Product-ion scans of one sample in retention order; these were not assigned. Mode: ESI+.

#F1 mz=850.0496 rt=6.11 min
	245.9348[52]
	246.9200[51]
	563.9632[70]
	675.9847[64]
	808.0023[999]
	809.0031[162]
	810.0088[57]
	850.0533[100]

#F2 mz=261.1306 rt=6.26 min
	123.0083[47]
	136.0910[36]
	242.1146[31]
	243.2326[54]
	259.1149[108]
	261.1284[999]

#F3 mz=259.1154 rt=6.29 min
	84.0815[42]
	185.1139[39]
	217.0376[36]
	230.2490[77]
	241.2612[40]
	257.2649[47]
	259.1138[999]

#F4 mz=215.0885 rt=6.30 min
	83.0840[72]
	95.0844[46]
	97.0623[51]
	116.1036[52]
	144.0561[41]
	164.0056[41]
	179.1398[101]
	180.1428[78]
	187.1094[41]
	200.0918[44]
	210.9168[65]
	215.0877[999]

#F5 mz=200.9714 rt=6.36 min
	90.9513[327]
	93.9800[336]
	97.9507[386]
	128.9547[436]
	137.9662[277]
	147.1169[277]
	149.8814[117]
	155.9786[420]
	156.9827[999]
	182.9647[218]
	192.9099[252]
	200.9698[865]

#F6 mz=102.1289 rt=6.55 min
	84.0461[150]
	102.1286[999]

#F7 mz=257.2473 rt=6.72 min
	81.0687[80]
	83.0476[85]
	83.0860[152]
	85.1056[72]
	89.0582[363]
	103.0747[77]
	121.0820[87]
	136.1219[67]
	139.1185[152]
	143.1098[85]
	150.1378[102]
	153.1260[92]
	157.1175[85]
	167.1411[102]
	181.1580[60]
	204.8631[77]
	205.1721[87]
	215.0886[87]
	216.0742[82]
	219.2119[65]
	239.1578[89]
	257.2498[999]

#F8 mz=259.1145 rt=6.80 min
	81.0696[80]
	83.0844[31]
	98.0719[60]
	150.1420[62]
	164.9369[41]
	169.0692[58]
	199.1499[53]
	235.8889[86]
	241.8674[43]
	256.9502[33]
	257.1367[43]
	259.1175[999]

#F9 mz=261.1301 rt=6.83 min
	154.1262[41]
	165.0684[37]
	217.1495[65]
	224.1563[21]
	244.1718[38]
	246.2419[53]
	259.1169[34]
	261.1294[999]

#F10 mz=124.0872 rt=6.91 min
	83.0616[90]
	124.0864[999]

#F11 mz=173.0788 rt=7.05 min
	81.0685[72]
	112.0901[83]
	125.9658[127]
	131.9438[47]
	173.0793[999]

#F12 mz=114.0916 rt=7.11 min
	101.9773[177]
	114.0911[999]

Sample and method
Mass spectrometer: maXis
Study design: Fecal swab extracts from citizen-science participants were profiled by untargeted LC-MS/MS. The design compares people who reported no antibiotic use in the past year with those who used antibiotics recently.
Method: RP C18 LC-MS/MS positive, maXis qTOF
Run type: blank
Project: AMG 500 antibiotics 09222016
